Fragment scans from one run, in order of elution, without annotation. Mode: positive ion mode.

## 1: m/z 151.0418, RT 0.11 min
67.0549: 26, 75.0441: 34, 81.0703: 49, 93.0547: 39, 95.0858: 78, 100.9358: 45, 103.1302: 27, 109.1009: 40, 123.0804: 41, 123.1170: 31, 151.0414: 100

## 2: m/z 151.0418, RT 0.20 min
67.0551: 18, 69.0453: 20, 81.0703: 24, 91.0578: 32, 93.0368: 25, 93.0545: 30, 95.0857: 57, 100.9359: 69, 106.0651: 19, 109.0650: 45, 109.1010: 50, 151.0412: 100

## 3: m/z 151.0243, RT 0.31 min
71.0695: 19, 81.0706: 21, 81.9455: 25, 95.0857: 41, 100.0245: 32, 105.0700: 29, 109.0648: 43, 109.9030: 24, 116.9662: 40, 117.9663: 57, 123.0797: 21, 128.0197: 54, 140.9823: 38, 148.9770: 35, 151.0247: 100

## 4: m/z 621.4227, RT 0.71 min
74.0970: 100, 78.9193: 2, 147.1864: 10, 157.1765: 2, 183.1625: 59, 185.1601: 13, 303.3223: 2, 526.4848: 3

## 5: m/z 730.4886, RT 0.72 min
74.0971: 100, 147.1856: 13, 183.1624: 84, 185.1604: 18, 185.1760: 3, 190.9118: 4, 224.2532: 5, 291.1711: 3

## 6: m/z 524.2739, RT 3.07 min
57.9548: 6, 74.0970: 100, 217.1027: 32, 303.3351: 10, 438.3187: 7, 513.4483: 6

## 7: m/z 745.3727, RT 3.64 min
144.0808: 30, 212.1281: 17, 224.1282: 3, 355.2014: 100

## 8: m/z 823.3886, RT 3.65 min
72.0779: 3, 144.0810: 27, 209.1173: 2, 212.1281: 18, 303.3156: 5, 303.3517: 3, 355.2017: 100, 697.2711: 3

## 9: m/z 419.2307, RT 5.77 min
57.0706: 16, 71.0862: 14, 74.0970: 100, 85.1017: 6, 149.0233: 14, 218.0581: 3, 303.3355: 2, 346.1409: 8

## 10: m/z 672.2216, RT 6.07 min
70.0657: 12, 74.8731: 4, 181.1336: 7, 209.1286: 5, 211.1456: 3, 216.8473: 18, 220.0987: 6, 248.0947: 36, 286.9991: 4, 291.1704: 13, 299.3072: 3, 301.0158: 53, 302.0231: 28, 303.0283: 4, 303.3202: 7, 319.0254: 5, 319.7979: 3, 328.0139: 4, 328.9673: 7, 329.0105: 100, 346.0392: 7, 398.0671: 14, 426.0633: 67, 444.0750: 12, 542.8983: 3, 588.4935: 3, 640.0844: 4

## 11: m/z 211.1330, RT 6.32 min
69.0706: 6, 70.0657: 11, 71.0498: 17, 80.0351: 4, 86.0969: 10, 95.0857: 9, 98.0604: 6, 99.0443: 6, 107.0854: 7, 111.0444: 24, 111.0809: 5, 113.0594: 6, 123.0807: 100, 125.0963: 13, 151.1122: 13, 153.0910: 87, 165.1274: 9, 171.1625: 4, 193.1220: 8, 193.1584: 6, 211.1316: 86

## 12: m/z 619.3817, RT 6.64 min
93.0705: 10, 141.0700: 100, 170.0966: 4, 221.1026: 5, 292.2063: 42

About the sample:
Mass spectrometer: Q Exactive HF
Preparation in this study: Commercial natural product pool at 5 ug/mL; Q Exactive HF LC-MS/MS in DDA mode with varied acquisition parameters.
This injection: method: DDA, isolation window setting 1; dose: 5 ug/mL; material: commercial natural products pool
Study: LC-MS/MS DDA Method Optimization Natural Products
